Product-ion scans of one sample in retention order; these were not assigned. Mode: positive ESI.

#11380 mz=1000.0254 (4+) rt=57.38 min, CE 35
986.201 4
1765.899 3
1844.697 5
1858.996 4
1872.300 4
1884.687 4
1909.620 4
1932.827 7
1935.605 4
1937.058 37
1938.561 7
1963.451 3
1970.036 3
1972.102 100
1973.472 3
1988.411 4
1995.804 3
1999.459 9

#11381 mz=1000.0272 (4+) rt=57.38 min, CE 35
1898.469 4
1907.366 4
1931.290 24
1934.238 17
1954.106 6
1961.620 19
1962.441 30
1963.702 4
1966.335 18
1970.561 4
1971.349 5
1979.101 100
1982.719 4
1990.850 6
1993.562 4
1995.070 46
1997.438 4
1998.587 12

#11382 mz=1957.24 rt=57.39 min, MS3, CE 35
942.787 5
1502.803 11
1785.374 5
1851.763 14
1885.413 12
1891.764 31
1910.064 7
1929.337 5
1933.348 8
1934.740 6
1935.494 7
1936.896 100
1940.848 26
1942.474 39
1947.452 17
1948.812 17
1950.810 8
1954.503 13

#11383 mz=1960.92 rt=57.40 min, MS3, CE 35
1737.459 13
1790.941 22
1895.509 74
1907.782 18
1910.344 12
1914.441 9
1921.098 17
1921.997 18
1922.638 9
1923.682 10
1926.818 12
1936.479 63
1937.388 14
1938.273 66
1939.269 46
1940.459 100
1953.036 51
1957.566 15

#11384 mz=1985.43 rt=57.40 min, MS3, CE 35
1821.980 8
1828.500 8
1875.977 35
1912.980 10
1914.673 8
1915.871 10
1923.756 9
1931.591 13
1935.729 9
1939.501 8
1955.035 15
1956.686 61
1962.134 36
1963.345 32
1964.366 8
1965.260 100
1966.268 37
1973.981 11

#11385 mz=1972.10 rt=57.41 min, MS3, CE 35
1784.044 14
1807.027 12
1819.772 12
1848.669 61
1862.216 20
1864.100 16
1893.487 52
1897.450 26
1916.067 31
1926.075 43
1932.630 16
1944.188 12
1945.630 16
1947.060 44
1953.227 10
1963.596 29
1967.041 41
1968.719 100

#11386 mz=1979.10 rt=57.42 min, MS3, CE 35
1828.205 30
1866.813 25
1869.414 53
1889.437 11
1891.064 14
1911.991 12
1921.064 7
1924.111 8
1933.637 14
1941.135 100
1946.209 13
1949.215 8
1950.370 87
1953.929 34
1957.617 61
1963.829 7
1969.803 50
1971.333 13

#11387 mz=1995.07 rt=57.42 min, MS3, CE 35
1839.920 9
1866.117 12
1904.418 37
1933.713 7
1936.280 88
1941.092 12
1948.017 8
1951.443 13
1952.290 7
1953.276 21
1954.706 24
1955.782 9
1958.402 70
1963.538 18
1969.186 29
1978.445 100
1987.172 68
1993.409 20

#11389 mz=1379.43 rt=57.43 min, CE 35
734.727 28
746.659 19
763.436 34
767.790 8
810.128 45
982.289 31
1066.665 49
1115.884 13
1130.820 9
1213.620 75
1247.691 14
1249.842 8
1296.545 14
1320.566 30
1345.715 30
1358.124 47
1364.283 100

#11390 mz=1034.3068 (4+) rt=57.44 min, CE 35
1854.748 7
1856.075 20
1863.604 13
1891.993 8
1899.674 9
1910.595 24
1930.033 10
1939.988 45
1958.803 24
1972.029 19
1974.117 100
1979.716 16
1984.406 15
1987.487 48
1988.381 14
1995.432 24
1997.090 53
1999.976 15

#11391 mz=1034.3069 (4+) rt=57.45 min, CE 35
1807.071 14
1834.283 41
1903.003 62
1911.990 18
1915.128 23
1930.538 16
1951.940 27
1961.896 26
1963.886 14
1965.296 10
1976.464 18
1979.502 10
1983.536 16
1984.730 24
1985.826 100
1988.458 10
1991.749 29
1997.157 90

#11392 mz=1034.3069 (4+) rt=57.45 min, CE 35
1774.966 26
1846.835 41
1851.868 45
1855.831 32
1871.027 60
1905.815 50
1909.194 72
1913.541 29
1949.285 47
1952.924 28
1958.972 32
1959.858 50
1971.020 62
1972.170 100
1974.829 58
1980.937 43
1983.145 50
1985.411 37

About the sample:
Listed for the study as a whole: food metagenome, blank sample
MS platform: LTQ-FT (Thermo Fisher Scientific)
Sample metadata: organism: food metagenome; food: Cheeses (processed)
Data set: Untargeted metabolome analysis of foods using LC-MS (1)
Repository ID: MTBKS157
